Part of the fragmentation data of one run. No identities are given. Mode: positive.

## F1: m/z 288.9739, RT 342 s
# Dominant (50-100%)
249.146
# Intermediate (10-50%)
222.913,227.165,230.740,249.198,250.147,253.012
# Minor (0-10%)
167.003

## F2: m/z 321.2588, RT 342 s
# Dominant (50-100%)
170.213,230.178,236.070,247.171,262.856,263.162,276.170,279.167,305.015,316.720,319.202,319.218,319.753
# Intermediate (10-50%)
165.925,275.163,303.225,303.682,305.817,319.150,319.260
# Minor (0-10%)
87.033

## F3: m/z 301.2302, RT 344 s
# Dominant (50-100%)
299.109
# Intermediate (10-50%)
299.222
# Minor (0-10%)
125.127,161.202,169.034,171.133,187.062,200.874,203.938,211.055,211.075,216.985,258.921,259.171,261.184,263.166,266.182,271.084,282.266,283.125,299.183

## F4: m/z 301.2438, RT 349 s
# Dominant (50-100%)
241.153,299.109
# Intermediate (10-50%)
130.079,139.130,154.164,194.900,211.057,211.083,229.090,231.082,242.147,242.178,254.069,259.170,261.806,272.176

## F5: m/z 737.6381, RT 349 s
# Dominant (50-100%)
177.970,226.952,249.104,351.190,468.932,498.899,513.716,534.869,627.146,645.786,651.835,669.410,681.947,688.016,735.415
# Intermediate (10-50%)
409.183,416.433,459.138,468.893,476.751,491.261,564.926,572.829,608.822,656.882,664.715,733.323
# Minor (0-10%)
192.095

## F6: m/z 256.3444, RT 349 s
# Dominant (50-100%)
95.053,145.062,213.076,233.051,236.146,237.214
# Intermediate (10-50%)
221.218,234.937

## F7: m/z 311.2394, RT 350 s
# Dominant (50-100%)
196.933,234.779,263.166,294.106,309.180
# Intermediate (10-50%)
309.284

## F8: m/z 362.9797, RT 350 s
# Dominant (50-100%)
160.057,187.802,226.949,249.146,298.244
# Intermediate (10-50%)
135.057,232.074,250.094,318.240,361.193
# Minor (0-10%)
102.044

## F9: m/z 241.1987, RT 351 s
# Dominant (50-100%)
127.075,150.089,157.122,201.126,237.039,238.840
# Intermediate (10-50%)
179.992,198.163,209.166

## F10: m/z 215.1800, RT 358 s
# Dominant (50-100%)
75.102,85.045,127.014,135.119,153.089,154.003,170.008,173.082,174.987,181.090,194.101,195.173,197.025

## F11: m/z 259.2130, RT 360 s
# Dominant (50-100%)
203.180,241.155,257.151
# Intermediate (10-50%)
119.086,207.163,216.140,219.172,227.138,242.162,243.175,257.106

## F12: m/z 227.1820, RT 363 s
# Dominant (50-100%)
149.134
# Intermediate (10-50%)
97.073,107.050,111.080,125.136,135.114,144.000,151.114,152.116,153.087,153.123,158.966,177.127,182.961,188.091,207.986,209.153,210.165,225.109,225.152
# Minor (0-10%)
105.145

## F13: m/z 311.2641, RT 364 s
# Dominant (50-100%)
158.982,200.854,249.142,249.242,273.187,309.218
# Intermediate (10-50%)
225.158,226.952,299.021,309.120

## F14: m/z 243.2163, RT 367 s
# Dominant (50-100%)
147.134,203.184,241.157
# Intermediate (10-50%)
121.838,149.123,204.182,226.176,227.170
# Minor (0-10%)
199.099

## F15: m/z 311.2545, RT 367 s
# Dominant (50-100%)
309.133
# Intermediate (10-50%)
148.178,171.052,243.957,250.157,264.897,273.292,295.201,309.182,311.253

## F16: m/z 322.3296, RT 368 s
# Dominant (50-100%)
114.027,209.117,213.951,214.091,266.103,283.131,285.291,288.839,303.138,304.955,305.146,311.197,320.219
# Intermediate (10-50%)
263.123,279.229,313.851

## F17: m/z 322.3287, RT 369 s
# Dominant (50-100%)
133.104,149.002,151.039,189.943,303.221
# Intermediate (10-50%)
115.927,210.962,261.182

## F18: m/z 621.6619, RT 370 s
# Dominant (50-100%)
322.270
# Intermediate (10-50%)
135.004,216.923,288.924,311.192,323.960,324.114,325.282,326.205,334.148,336.950,365.131,394.310,406.287,420.872,465.213,470.880,504.798,505.178,506.282,509.128,526.621,542.791,572.843,602.010
# Minor (0-10%)
398.928,421.815

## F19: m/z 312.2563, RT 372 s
# Dominant (50-100%)
135.044,159.208,161.098,255.291,310.125
# Intermediate (10-50%)
105.069,136.060,144.973,146.081,148.871,156.947,162.124,183.017,254.202,265.850,271.218,272.162

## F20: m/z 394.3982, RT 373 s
# Dominant (50-100%)
114.135,119.086,158.947,195.120,288.231,303.276,311.155,329.232,333.142,333.236,346.231,353.302,388.925,392.300
# Intermediate (10-50%)
328.205,366.234
# Minor (0-10%)
363.449

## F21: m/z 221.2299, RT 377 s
# Dominant (50-100%)
93.071,133.100,163.152,203.177,219.173
# Intermediate (10-50%)
98.959,105.081,107.091,108.092,111.081,116.992,119.081,121.852,123.119,134.104,134.997,135.084,139.113,145.064,145.100,145.123,147.839,148.086,151.110,161.105,164.149,191.186,203.155

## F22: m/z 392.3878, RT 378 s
# Dominant (50-100%)
153.054,170.961,240.925,243.175,262.214,278.226,281.243,284.022,313.154,349.184,355.151,390.267
# Intermediate (10-50%)
137.180

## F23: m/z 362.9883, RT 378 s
# Dominant (50-100%)
158.962,224.907,226.954,249.150,250.178,271.257,293.182,343.988,345.236,357.152,361.166,361.223
# Intermediate (10-50%)
249.782,250.864,294.133

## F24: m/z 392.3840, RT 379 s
# Dominant (50-100%)
119.162,140.100,250.178,278.180,284.119,285.180,303.200,322.933,347.098,353.268,353.799,389.274,390.220,390.256,390.290
# Intermediate (10-50%)
149.050,257.734,267.900,319.244,343.247,387.467
# Minor (0-10%)
188.159

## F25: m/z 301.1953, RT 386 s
# Dominant (50-100%)
245.077,299.112
# Intermediate (10-50%)
109.049,123.115,125.038,137.894,140.862,161.967,191.040,205.127,222.254,231.142,235.129,241.156,243.184,257.141,258.249,259.160,261.185,277.013,282.282,283.171,299.051,299.190,299.358
# Minor (0-10%)
173.016,292.838,299.258

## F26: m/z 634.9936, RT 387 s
# Dominant (50-100%)
362.917
# Intermediate (10-50%)
84.022,158.963,226.953,270.985,276.871,302.138,319.127,319.187,353.272,353.302,355.174,358.906,363.937,371.179,375.853,430.925,432.916,439.242,484.936,498.896,499.218,500.160,563.404,566.865,632.275,633.291,633.396

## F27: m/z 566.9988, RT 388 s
# Dominant (50-100%)
158.967,301.148,326.154,365.134,430.907,496.865,498.929
# Intermediate (10-50%)
226.952,271.850,287.188,299.124,353.085,362.914,362.928,362.939,392.321,417.260,489.361,494.996,565.128
# Minor (0-10%)
192.060,304.722

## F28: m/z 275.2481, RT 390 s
# Dominant (50-100%)
157.051,203.086,233.883,273.173

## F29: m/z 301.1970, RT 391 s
# Dominant (50-100%)
137.136,243.212,259.307,299.108,299.161
# Intermediate (10-50%)
211.060,223.881,224.102,241.079,241.156,242.155,245.067,271.076,283.278,297.907,298.157,299.185

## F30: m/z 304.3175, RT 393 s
# Dominant (50-100%)
191.018,235.162,257.220,261.173,263.126,283.057,285.176,302.300
# Intermediate (10-50%)
287.111,289.806,299.736,302.141

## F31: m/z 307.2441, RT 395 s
# Dominant (50-100%)
139.045,149.026,236.739,238.078,238.118,249.142,280.074,305.132,305.219,305.246
# Intermediate (10-50%)
282.990,305.156

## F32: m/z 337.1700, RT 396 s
# Dominant (50-100%)
162.066,211.207,237.054,268.956,335.174,335.308

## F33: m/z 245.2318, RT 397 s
# Dominant (50-100%)
135.050,157.970,205.152,211.025,243.088,243.172

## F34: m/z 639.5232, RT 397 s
# Dominant (50-100%)
156.073,287.141,289.174,313.182,327.236,391.180,394.878,400.988,401.478,414.267,415.179,430.899,431.064,439.146,447.896,456.141,470.302,470.819,501.095,504.855,553.299,594.745,634.888,637.326
# Intermediate (10-50%)
494.806,505.177,526.817

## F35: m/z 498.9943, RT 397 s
# Dominant (50-100%)
226.950,259.051
# Intermediate (10-50%)
220.933,227.953,272.106,299.117,327.225,341.194,362.922,364.933,365.127,430.906,431.200,435.170,496.466,497.255
# Minor (0-10%)
438.159

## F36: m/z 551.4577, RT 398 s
# Dominant (50-100%)
156.805,195.095,199.101,226.036,236.127,262.901,273.157,283.121,285.882,287.138,288.917,297.955,332.169,338.108,419.192,426.218,457.217,462.762,527.982,549.288
# Intermediate (10-50%)
174.957,321.170,392.231,405.986,408.499,425.208,435.901,486.800

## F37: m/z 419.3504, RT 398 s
# Dominant (50-100%)
280.903,283.044,361.155,401.267
# Intermediate (10-50%)
417.374

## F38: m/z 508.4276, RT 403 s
# Dominant (50-100%)
112.050,156.068,166.876,226.954,235.180,236.161,283.117,289.214,298.920,307.077,309.217,400.888,442.189,463.978,469.085
# Intermediate (10-50%)
397.229
# Minor (0-10%)
304.326

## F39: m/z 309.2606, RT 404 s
# Dominant (50-100%)
128.938,149.009,158.961,215.992,239.086,249.152,252.233,254.186,263.146,293.182,307.188,307.227
# Intermediate (10-50%)
104.131,158.135,165.162,197.077,223.971,246.861,267.171,275.275,282.165,288.173,289.153,290.870

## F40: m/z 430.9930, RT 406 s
# Dominant (50-100%)
226.954
# Intermediate (10-50%)
80.050,147.003,158.967,222.147,300.894,311.298,371.206,386.841,387.162,429.331
# Minor (0-10%)
331.377,374.201

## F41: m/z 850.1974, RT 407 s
# Dominant (50-100%)
226.947,756.779,794.834,807.987,824.757
# Intermediate (10-50%)
212.916,398.880,437.197,448.089,505.561,529.852,531.800,584.805,626.094,679.833,683.099,695.070,707.120,752.719,754.772,754.827,765.833,768.759,781.539,782.513,798.719,809.011,809.978

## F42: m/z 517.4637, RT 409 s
# Dominant (50-100%)
156.945,158.959,244.937,273.194,292.903,301.143,307.193,356.221,396.299,407.852,425.824,438.205,438.817,473.261,494.267,498.503,501.296,514.956
# Intermediate (10-50%)
348.296,451.211,471.290,507.603,510.471,511.460,511.577

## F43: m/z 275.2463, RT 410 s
# Dominant (50-100%)
157.054,169.971,190.986,203.087,273.098,273.184

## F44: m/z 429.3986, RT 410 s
# Dominant (50-100%)
90.977,226.952,227.957,311.218,341.165,362.918,408.262,426.752
# Intermediate (10-50%)
312.679,381.128,425.282

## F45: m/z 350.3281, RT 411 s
# Dominant (50-100%)
226.958,267.172,304.269,307.187,348.290,348.344
# Intermediate (10-50%)
95.088,123.913,130.938,175.113,282.065,308.201,312.198,347.721
# Minor (0-10%)
305.094

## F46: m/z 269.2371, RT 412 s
# Dominant (50-100%)
90.979,204.142,207.137,229.213,247.042,251.216
# Intermediate (10-50%)
121.100,132.957,135.988,253.192

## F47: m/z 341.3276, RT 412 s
# Dominant (50-100%)
212.815,258.114,264.283,265.160,291.261,301.143,320.208,339.188,339.254

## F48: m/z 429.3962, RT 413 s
# Dominant (50-100%)
226.949,227.953,269.184,294.931,311.295,321.230,385.833,427.311
# Intermediate (10-50%)
158.964,229.117,243.240,385.165,427.397
# Minor (0-10%)
330.410

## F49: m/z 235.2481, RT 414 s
# Dominant (50-100%)
104.865,105.071,135.082,179.144,191.181,217.196,219.207,233.166
# Intermediate (10-50%)
159.976,177.161,178.009,189.170,217.215,221.874

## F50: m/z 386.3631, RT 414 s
# Dominant (50-100%)
200.059,205.050,329.265,346.705,353.436,384.314
# Intermediate (10-50%)
275.196,345.147

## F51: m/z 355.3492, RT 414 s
# Dominant (50-100%)
220.930,264.875,296.272,313.302,331.305,338.334
# Intermediate (10-50%)
245.073,249.185,286.908,288.931,294.184,315.174,345.299,351.118,353.242,353.298
# Minor (0-10%)
232.104

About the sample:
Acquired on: maXis
Study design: Skin swab samples were collected from 17 facial spots of one volunteer every day for 10 days to map the skin surface chemistry over time. Beauty products used by the subject were also analysed to relate skin molecules to product exposure.
Preparation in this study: Skin swabs extracted in 50% ethanol, analysed by LC-MS/MS on a Bruker maXis qTOF.
This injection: material: beauty product; run type: standard
Title: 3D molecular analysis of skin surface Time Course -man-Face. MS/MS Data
